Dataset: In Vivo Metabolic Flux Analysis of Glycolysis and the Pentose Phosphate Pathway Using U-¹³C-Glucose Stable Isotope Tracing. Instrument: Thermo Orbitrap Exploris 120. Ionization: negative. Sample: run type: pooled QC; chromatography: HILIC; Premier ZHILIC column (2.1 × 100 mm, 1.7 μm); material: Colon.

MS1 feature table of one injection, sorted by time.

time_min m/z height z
1.82 349.064 5.3e4 1
1.82 305.048 2.7e4 -
1.83 368.025 2.8e5 1
1.83 202.079 2.0e5 -
1.83 366.999 1.7e5 1
1.83 203.087 1.1e5 -
1.83 201.071 4.4e4 -
1.83 203.947 3.7e4 -
1.83 255.048 3.0e4 -
1.83 393.045 1.6e5 1
1.83 325.032 1.4e5 1
1.83 303.050 9.6e4 -
1.83 257.016 4.2e4 -
1.83 261.026 3.0e4 -
1.84 341.006 5.6e4 -
1.84 170.997 3.5e4 -
1.85 191.020 6.4e4 -
1.85 207.077 3.9e4 -
1.86 202.950 3.2e4 -
1.86 243.018 2.7e4 -
1.87 168.999 1.7e5 -
1.87 385.041 2.8e4 -
1.87 231.995 2.7e4 -
1.87 165.077 3.0e5 1
1.87 229.020 1.1e5 1
1.87 220.029 3.7e4 -
1.88 244.998 6.6e4 1
1.88 287.186 3.1e4 -
1.90 254.948 9.8e4 -
1.90 240.015 5.4e4 -
1.90 245.895 3.9e4 -
1.90 206.974 3.9e4 -
1.90 198.904 3.4e4 -
1.90 163.040 3.4e4 -
1.90 197.032 2.7e4 -
1.91 359.015 1.3e5 1
1.91 379.004 9.9e4 1
1.91 204.000 9.7e4 1
1.91 243.899 9.0e4 -
1.91 288.899 3.4e4 -
1.91 299.006 3.4e4 -
1.91 271.940 2.7e4 -
1.92 176.981 6.6e4 1
1.92 278.985 4.3e4 1
1.92 336.993 3.7e4 -
1.92 211.929 3.0e4 -
1.92 219.978 6.4e4 -
1.96 309.058 9.4e4 1
1.96 280.012 7.2e4 -
1.96 282.007 2.9e4 -
1.97 322.061 2.0e5 1
1.97 249.049 1.6e5 -
1.97 351.133 1.3e5 1
1.97 388.086 1.1e5 1
1.97 367.106 7.3e4 1
1.97 262.049 5.6e4 1
1.97 195.929 4.2e4 -
1.97 224.027 3.7e4 -
1.97 281.009 3.0e4 -
1.97 319.962 2.9e4 -
1.97 325.089 1.6e5 1
1.97 292.943 9.9e4 -
1.97 282.039 9.3e4 1
1.97 341.031 8.3e4 -
1.97 222.030 7.8e4 -
1.97 294.940 6.0e4 -
1.97 298.070 4.2e4 -
1.97 340.034 4.0e4 -
1.97 262.093 3.4e4 -
1.98 249.007 2.1e5 1
1.98 190.051 5.5e4 -
1.98 214.036 2.8e4 -
1.99 150.042 1.3e5 1
2.00 160.935 8.4e4 -
2.00 232.033 4.1e4 -
2.01 159.939 3.8e4 -
2.02 185.031 6.6e4 1
2.03 194.906 2.8e5 -
2.03 195.906 5.1e4 -
2.03 170.833 1.9e5 1
2.03 158.939 1.6e5 -
2.03 168.836 1.2e5 -
2.03 209.949 1.1e5 -
2.03 163.840 8.5e4 -
2.03 166.018 7.6e4 -
2.03 165.837 7.3e4 -
2.03 243.899 6.9e4 -
2.03 190.859 6.9e4 -
2.03 171.885 6.8e4 -
2.03 192.856 4.8e4 -
2.03 174.829 4.7e4 -
2.03 197.852 4.7e4 -
2.03 304.979 4.2e4 1
2.03 195.855 3.7e4 -
2.03 320.956 3.7e4 1
2.03 262.986 3.4e4 -
2.03 217.878 3.1e4 -
2.03 177.903 3.1e4 -
2.03 198.904 3.0e4 -
2.03 199.850 2.7e4 -
2.03 245.895 2.6e4 -
2.04 381.124 3.3e4 -
2.04 214.987 2.8e4 -
2.05 208.065 1.6e5 1
2.05 199.010 1.5e5 1
2.05 270.995 4.3e4 -
2.05 217.020 4.2e4 -
2.05 201.997 3.6e4 -
2.05 199.022 3.4e4 -
2.06 221.031 8.8e4 -
2.06 300.039 3.0e4 -
2.07 236.992 1.1e5 -
2.07 160.007 6.6e4 -
2.07 330.167 5.1e4 -
2.07 237.098 4.0e4 -
2.07 156.991 2.7e4 -
2.08 196.994 1.4e5 -
2.08 172.958 1.4e5 -
2.08 178.984 5.0e4 -
2.08 230.089 4.1e4 -
2.08 232.925 4.0e4 -
2.08 207.078 3.8e4 -
2.08 194.982 2.6e4 -
2.08 190.051 1.8e5 1
2.08 398.266 1.4e5 1
2.08 242.103 1.1e5 1
2.08 174.056 9.7e4 1
2.08 317.149 5.3e4 1
2.08 336.120 3.7e4 -
2.08 178.072 3.7e4 -
2.08 218.046 3.7e4 -
2.09 296.183 2.4e5 -
2.09 231.135 2.1e5 1
2.09 307.047 1.9e5 1
2.09 190.036 1.6e5 1
2.09 337.235 1.3e5 1
2.09 222.135 8.2e4 -
2.09 265.037 7.3e4 -
2.09 336.148 6.0e4 -
2.09 176.960 5.8e4 -
2.09 377.108 5.8e4 -
2.09 306.049 5.7e4 -
2.09 323.219 5.1e4 -
2.09 256.117 3.9e4 -
2.09 291.051 3.5e4 -
2.09 255.083 2.9e4 -
2.09 308.066 2.7e4 -
2.10 378.121 2.5e5 1
2.10 299.138 2.2e5 1
2.10 215.065 1.9e5 1
2.10 246.028 1.1e5 -
2.10 359.150 9.9e4 1
2.10 377.123 8.1e4 -
2.10 247.026 8.1e4 -
2.10 317.102 6.8e4 -
2.10 339.214 6.1e4 -
2.10 269.164 6.0e4 -
2.10 189.058 5.3e4 -
2.10 188.046 4.9e4 -
2.10 299.047 3.4e4 -
2.11 335.115 2.7e5 -
2.11 228.064 9.4e4 -
2.11 297.194 8.7e4 1
2.11 208.119 8.6e4 -
2.11 187.109 7.4e4 1
2.11 334.119 6.3e4 -
2.11 248.023 3.9e4 -
2.11 319.097 2.8e4 -
2.11 235.072 2.7e4 -
2.12 253.145 2.1e5 1
2.12 236.105 9.9e4 1
2.12 269.140 9.6e4 1
2.12 267.035 8.4e4 -
2.12 198.125 8.1e4 -
2.12 275.074 6.6e4 1
2.12 245.078 6.4e4 -
2.12 210.158 4.8e4 -
2.12 281.140 4.2e4 -
2.12 370.078 3.9e4 -
2.12 225.150 3.3e4 -
2.12 354.076 3.1e4 1
2.13 293.176 2.1e5 1
2.13 183.041 1.6e5 1
2.13 175.025 7.1e4 -
2.13 206.103 6.4e4 -
2.13 192.955 4.5e4 -
2.13 170.083 3.2e4 -
2.13 166.054 2.7e4 -
2.13 354.102 1.0e5 1
2.13 226.012 8.0e4 -
2.13 224.023 7.1e4 -
2.13 248.055 5.5e4 1
2.13 351.110 3.7e4 -
2.13 257.139 2.8e4 -
2.14 251.104 9.7e4 -
2.14 298.130 7.7e4 -
2.15 223.082 1.6e5 1
2.15 245.984 7.9e4 -
2.15 208.986 7.8e4 -
2.15 187.061 4.2e4 -
2.15 261.055 3.6e4 -
2.15 199.038 2.9e4 -
2.15 210.983 2.9e4 -
2.16 262.986 1.3e5 1
2.16 225.008 8.8e4 -
2.17 243.160 1.2e5 1
2.17 274.012 7.7e4 -
2.17 318.113 3.6e4 -
2.17 244.954 2.7e4 -
2.18 271.024 3.9e4 -
2.18 271.037 3.1e4 -
2.18 299.006 3.1e4 -
2.18 283.029 1.4e5 1
2.18 254.015 1.1e5 1
2.18 236.005 6.2e4 -
2.18 211.929 4.6e4 -
2.18 222.953 4.4e4 -
2.18 283.016 3.5e4 1
2.18 253.130 3.3e4 -
2.18 163.040 3.0e4 -
2.18 187.010 2.9e4 -
2.19 181.051 1.6e5 1
2.19 359.075 1.0e5 1
2.19 243.899 7.1e4 -
2.19 290.945 6.8e4 1
2.19 195.930 6.0e4 -
2.19 179.935 5.8e4 -
2.19 385.081 5.5e4 -
2.19 225.928 4.8e4 -
2.19 159.030 4.4e4 -
2.19 174.080 3.1e4 -
2.20 154.947 2.2e5 -
2.20 386.094 2.1e5 1
2.20 194.049 2.1e5 1
2.20 165.837 1.9e5 -
2.20 163.840 1.9e5 -
2.20 189.067 1.8e5 1
2.20 190.859 1.6e5 -
2.20 175.088 1.2e5 1
2.20 171.885 1.1e5 -
2.20 174.829 6.4e4 -
2.20 167.834 6.4e4 -
2.20 245.067 4.6e4 -
2.20 217.878 4.6e4 -
2.20 323.098 3.8e4 -
2.20 173.882 3.6e4 -
2.20 216.880 3.5e4 -
2.20 166.984 3.4e4 -
2.20 231.077 3.3e4 -
2.20 198.904 2.9e4 -
2.20 199.046 2.8e4 -
2.20 183.016 2.7e4 -
2.21 209.949 2.2e5 1
2.21 168.836 1.5e5 -
2.21 192.856 1.1e5 -
2.21 197.852 3.8e4 -
2.22 278.055 9.3e4 -
2.22 214.016 8.1e4 -
2.22 290.002 6.6e4 -
2.22 287.015 5.4e4 -
2.22 158.021 5.1e4 -
2.22 169.041 4.7e4 -
2.22 249.980 4.2e4 -
2.22 248.951 3.7e4 -
2.22 382.045 3.2e4 -
2.22 280.052 2.8e4 -
2.23 274.024 3.0e5 1
2.23 372.115 2.9e5 1
2.23 347.092 1.6e5 1
2.23 216.990 1.1e5 -
2.23 214.003 8.9e4 1
2.23 274.996 7.5e4 -
2.23 152.047 5.9e4 -
2.23 356.027 5.0e4 1
2.23 189.971 4.8e4 -
2.23 276.999 4.3e4 1
2.23 357.926 2.7e4 -
2.23 205.072 1.6e5 1
2.23 224.907 1.6e5 -
2.23 260.883 8.0e4 -
2.23 262.880 5.8e4 -
2.23 226.904 5.5e4 -
2.23 309.119 3.1e4 -
2.23 172.098 2.9e4 -
2.23 287.062 2.7e4 -
2.25 223.076 3.4e4 -
2.26 167.017 4.4e4 -
2.26 248.009 2.9e4 -
2.27 250.996 2.8e5 1
2.27 346.098 7.1e4 -
2.27 180.034 8.5e4 -
2.27 225.065 7.9e4 1
2.27 392.120 5.1e4 1
2.27 171.077 4.0e4 -
2.27 361.072 3.5e4 -
2.27 228.064 3.0e4 -
2.28 212.090 2.1e5 1
2.28 343.172 1.8e5 1
2.28 288.076 1.6e5 1
2.28 285.086 1.2e5 1
2.28 159.093 1.2e5 1
2.28 241.038 1.2e5 1
2.28 258.958 8.7e4 -
2.28 160.935 8.7e4 -
2.28 283.164 8.3e4 1
2.28 157.014 7.3e4 -
2.28 378.120 7.1e4 1
2.28 261.041 6.3e4 -
2.28 307.047 6.3e4 -
2.28 215.065 6.0e4 -
2.28 246.028 5.7e4 -
2.28 260.955 5.7e4 -
2.28 356.159 5.5e4 -
2.28 288.061 4.7e4 -
2.28 299.138 3.6e4 -
2.28 372.133 3.5e4 -
2.28 354.076 3.4e4 1
2.28 301.060 3.2e4 -
2.28 247.026 3.1e4 -
2.28 277.015 3.0e4 -
2.29 248.055 9.8e4 1
2.29 354.102 9.4e4 1
2.29 275.074 7.7e4 1
2.29 188.046 4.1e4 -
2.29 321.050 3.3e4 -
2.29 359.150 3.2e4 -
2.29 370.077 3.0e4 -
2.29 348.069 2.9e4 -
2.29 222.982 2.8e4 -
2.30 201.124 6.3e4 -
2.30 191.083 4.1e4 -
2.31 383.108 3.6e4 -
2.31 310.113 3.0e4 -
2.32 325.107 5.6e4 -
2.32 344.051 5.0e4 -
2.32 337.063 7.2e4 -
2.32 309.119 2.9e4 -
2.32 150.023 2.7e4 -
2.32 238.913 2.7e4 -
2.33 217.035 1.7e5 -
2.33 175.025 1.1e5 1
2.33 239.027 9.8e4 1
2.33 353.037 6.7e4 -
2.33 242.014 6.2e4 -
2.33 321.030 5.0e4 1
2.33 272.978 3.8e4 -
2.33 239.039 3.4e4 -
2.33 214.995 3.4e4 -
2.33 381.051 3.0e4 -
2.33 273.975 2.8e4 -
2.33 337.005 2.7e4 -
2.38 159.939 4.7e4 -
2.38 283.079 4.5e4 -
2.38 284.030 2.9e4 -
2.39 254.948 1.1e5 1
2.39 195.906 5.1e4 -
2.39 346.012 4.9e4 1
2.39 161.914 4.7e4 -
2.39 206.975 4.4e4 -
2.39 304.979 3.8e4 -
2.39 195.855 3.4e4 -
2.39 299.005 2.7e4 -
2.40 278.985 4.7e4 1
2.41 170.833 2.3e5 -
2.41 359.015 1.4e5 -
2.41 172.830 1.4e5 -
2.41 243.899 3.8e4 -
2.42 192.959 2.9e4 -
2.43 233.078 2.1e5 1
2.43 269.055 1.3e5 1
2.43 296.074 1.2e5 1
2.43 183.986 4.4e4 -
2.43 293.997 7.9e4 -
2.43 211.010 5.1e4 -
2.43 213.997 4.9e4 -
2.43 273.010 4.4e4 1
2.43 232.993 4.2e4 -
2.43 157.087 3.2e4 -
2.43 229.020 3.1e4 -
2.43 201.037 3.0e4 -
2.44 294.993 2.8e5 1
2.44 337.040 2.2e5 1
2.44 176.981 1.6e5 1
2.44 273.942 1.5e5 1
2.44 204.000 1.4e5 -
2.44 336.044 5.6e4 -
2.44 251.003 4.9e4 -
2.44 179.956 4.7e4 -
2.44 155.016 3.0e4 -
2.44 201.016 2.9e4 -
2.45 363.093 1.1e5 -
2.45 201.088 9.0e4 -
2.45 175.025 4.8e4 -
2.46 150.042 1.5e5 1
2.46 285.094 1.4e5 1
2.46 364.087 1.2e5 1
2.46 380.061 6.7e4 1
2.46 166.018 4.2e4 -
2.46 340.043 4.2e4 -
2.46 364.074 4.2e4 1
